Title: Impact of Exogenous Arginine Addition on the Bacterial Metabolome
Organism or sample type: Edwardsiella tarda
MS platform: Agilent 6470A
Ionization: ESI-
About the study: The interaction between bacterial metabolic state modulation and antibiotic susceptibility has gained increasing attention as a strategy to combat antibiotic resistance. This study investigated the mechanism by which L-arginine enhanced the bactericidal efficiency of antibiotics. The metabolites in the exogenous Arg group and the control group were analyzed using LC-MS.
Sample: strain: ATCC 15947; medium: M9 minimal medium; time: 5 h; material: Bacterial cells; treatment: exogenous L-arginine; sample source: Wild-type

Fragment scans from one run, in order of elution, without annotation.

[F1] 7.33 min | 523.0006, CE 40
88.899 19
112.985 39
152.996 20
178.929 18
218.234 94
218.260 100
233.275 19
289.997 23
295.230 24
295.265 77
326.991 25
398.990 24
442.976 30
462.991 24
503.001 19
523.002 55

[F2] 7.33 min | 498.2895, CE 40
79.957 6
143.862 6
195.139 6
219.879 12
219.905 28
270.215 9
273.190 5
311.066 5
333.065 6
393.144 8
493.316 6
498.291 100

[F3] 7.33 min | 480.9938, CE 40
78.958 30
98.021 17
131.175 16
152.995 34
224.807 17
224.832 24
236.888 18
253.217 100
283.229 59
420.999 20
440.983 30
460.991 23

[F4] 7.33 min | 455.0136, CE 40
86.084 39
101.062 42
112.985 94
149.191 38
227.202 100
287.222 42
290.987 83
310.992 49
331.000 45
364.987 51
394.992 72
414.982 90

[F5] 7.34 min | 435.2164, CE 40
78.958 11
80.964 5
110.984 7
125.098 3
167.011 8
185.021 4
240.990 2
267.197 36
267.233 100
268.237 3
270.940 2
286.971 3
290.986 3
311.975 5
328.983 3
374.994 3
394.990 3
414.985 4

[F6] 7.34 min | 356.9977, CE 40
89.092 20
95.910 33
116.046 23
174.955 24
221.947 22
228.989 26
240.989 30
266.987 75
276.991 32
288.936 28
290.986 35
316.988 100
336.992 42

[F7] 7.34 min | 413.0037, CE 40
76.934 28
186.017 42
264.991 37
268.983 32
306.982 36
312.988 37
324.992 40
352.983 92
372.991 54
392.991 100

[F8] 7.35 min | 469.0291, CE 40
70.038 11
78.958 14
79.956 18
112.985 33
178.137 11
182.049 53
183.052 21
184.046 20
201.034 13
218.243 100
218.269 30
264.991 20
284.996 19
290.989 13
314.986 12
388.984 12
408.984 15
428.986 22
448.992 24

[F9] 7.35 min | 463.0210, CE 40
78.958 10
110.984 7
167.011 10
185.021 3
217.898 3
295.264 100

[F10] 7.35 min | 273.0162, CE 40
116.995 28
166.991 22
185.000 18
204.967 21
204.989 44
232.983 100
252.989 100

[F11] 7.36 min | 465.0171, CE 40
78.958 17
110.984 9
167.010 12
168.014 3
185.021 2
218.108 4
218.136 3
267.233 5
295.264 29
296.267 100
297.270 15

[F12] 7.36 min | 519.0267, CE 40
62.994 15
78.958 26
110.975 20
134.046 100
178.948 16
248.098 23
292.918 14
314.986 15
334.992 16
438.988 17
498.997 18

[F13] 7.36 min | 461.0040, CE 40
67.100 23
92.903 22
144.057 26
152.955 26
165.090 25
352.983 31
356.658 28
372.303 26
400.991 35
420.988 32
461.000 100

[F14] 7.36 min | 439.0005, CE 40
59.944 9
75.019 13
78.958 17
91.066 13
92.995 13
146.896 11
159.812 12
218.186 24
218.212 100
269.212 16
270.215 83
271.226 59
378.982 21
398.998 33
418.992 31

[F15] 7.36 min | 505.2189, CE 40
78.958 13
164.926 29
174.956 25
218.147 13
218.188 35
218.230 9
224.838 17
232.914 13
242.944 16
267.233 21
269.213 100
277.804 11
288.991 12
290.983 14
301.095 17
326.982 14
340.982 15
437.231 58
459.686 12
484.998 16
487.024 12

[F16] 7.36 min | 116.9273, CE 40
99.925 17
100.925 3
116.928 100

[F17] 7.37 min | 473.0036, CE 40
200.880 27
219.057 15
219.081 100
268.871 15
324.993 12
392.980 17
412.990 24
432.993 14
472.999 60

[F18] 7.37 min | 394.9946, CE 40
62.967 7
70.907 7
78.958 11
102.948 26
146.937 38
190.928 33
218.938 64
227.201 100
241.170 7
314.987 22
328.979 11
334.995 9
354.998 12
374.993 18
394.993 33

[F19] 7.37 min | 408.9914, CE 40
58.899 11
126.848 8
152.995 12
218.122 100
304.983 13
305.833 8
313.859 8
340.983 11
368.983 18
388.989 19
408.987 58

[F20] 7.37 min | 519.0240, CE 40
59.926 13
78.958 50
85.933 14
107.867 17
110.974 18
134.046 100
178.963 20
218.067 17
218.105 59
218.156 26
224.823 22
224.845 18
314.986 27

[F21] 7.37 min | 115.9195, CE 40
99.925 36
100.925 1
115.920 100

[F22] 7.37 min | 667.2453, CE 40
78.958 12
110.985 6
112.985 18
140.894 6
167.010 17
261.127 5
295.264 100
303.996 7
463.281 53
520.985 7
531.273 22
584.964 6

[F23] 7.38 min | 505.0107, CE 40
78.958 15
96.954 9
136.932 10
146.960 11
164.927 30
174.955 20
267.236 14
268.236 10
269.212 100
339.209 9
340.988 11
350.007 9
424.992 11
437.232 45
484.994 10
505.008 28

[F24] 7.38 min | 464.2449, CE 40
78.958 14
110.984 9
167.011 11
168.014 3
185.021 3
219.251 3
267.233 5
295.264 23
296.267 100

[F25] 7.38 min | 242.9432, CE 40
118.965 16
146.960 73
160.976 3
174.955 100
221.826 3

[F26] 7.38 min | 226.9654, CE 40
63.054 5
70.998 10
86.993 15
92.995 10
102.988 15
111.926 5
114.988 20
130.982 93
142.992 21
158.977 100
159.006 7
162.998 13
166.993 6
178.992 8
187.000 6
206.987 10
207.006 6
216.271 4

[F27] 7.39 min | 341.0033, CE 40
96.959 45
98.954 33
122.072 15
216.988 62
219.945 100
236.994 38
252.989 27
254.986 30
280.984 23
290.987 30
291.325 15
300.991 31
320.996 29

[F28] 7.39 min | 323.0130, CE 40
135.045 16
142.073 7
178.992 17
198.999 9
216.990 15
218.044 100
283.003 17
302.984 40
319.929 10

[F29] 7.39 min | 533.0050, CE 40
78.958 17
90.932 4
110.984 8
115.920 5
120.913 4
132.861 5
146.921 5
167.011 14
219.980 27
267.234 9
295.264 30
296.267 100
296.304 6
297.272 11
308.996 5
464.286 73
465.288 18
472.996 6
533.003 9

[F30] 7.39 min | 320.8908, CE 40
55.987 8
116.927 100
174.955 10
184.916 10
218.867 74
240.989 13
252.989 16
254.986 20
280.983 10
300.991 25

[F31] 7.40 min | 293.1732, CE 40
63.088 2
89.023 6
96.959 4
157.011 3
178.991 3
221.155 6
225.186 16
236.105 6
244.984 5
245.153 4
245.307 3
252.989 10
255.020 3
272.996 12
277.141 3
293.174 100

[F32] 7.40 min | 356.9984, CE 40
112.985 22
135.945 23
204.989 28
224.837 35
266.985 30
268.983 31
276.989 39
288.990 30
290.986 27
296.996 33
316.987 100
336.992 52

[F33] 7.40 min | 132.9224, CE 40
100.932 4
115.920 100
116.919 7
117.917 6
132.922 11

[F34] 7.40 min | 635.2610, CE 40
78.958 100
96.968 7
102.926 4
152.995 65
158.978 8
171.005 36
183.905 4
226.969 4
253.218 6
325.396 5
340.206 4
404.848 4
407.221 14
479.974 4
552.396 4
635.260 31

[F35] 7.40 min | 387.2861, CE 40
75.007 27
87.087 16
92.995 16
102.055 93
112.984 63
114.988 26
136.894 31
216.988 30
220.813 100
243.006 21
276.991 20
326.987 38
346.994 40
366.988 72

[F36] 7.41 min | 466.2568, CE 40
72.035 7
76.071 9
78.958 32
140.010 9
182.048 13
196.036 9
220.942 35
251.200 11
269.212 100
296.269 14
297.270 15
298.274 18
446.005 10

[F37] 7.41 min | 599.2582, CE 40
60.986 3
78.958 17
103.944 3
110.984 8
112.984 7
116.993 3
152.024 3
162.184 3
167.010 13
295.264 100
296.265 4
384.867 3
392.981 4
414.998 4
463.284 60
505.551 4
531.272 25

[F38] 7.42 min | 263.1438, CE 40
78.958 9
92.928 31
99.925 6
115.920 11
128.995 8
130.991 7
148.918 16
178.992 7
180.048 7
194.924 9
194.987 19
202.992 12
214.993 8
218.812 58
222.979 13
222.999 17
242.982 34
243.009 15
263.142 100

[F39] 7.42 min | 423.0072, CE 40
58.939 8
78.958 41
98.971 9
152.995 100
218.831 13
218.857 67
254.219 40
255.232 35
264.085 9
276.987 11
278.986 20
298.992 9
319.001 10
342.983 13
382.988 15
402.983 26

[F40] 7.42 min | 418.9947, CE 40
218.178 100
218.203 16
288.342 11
314.986 10
358.983 10
378.986 32
398.997 22
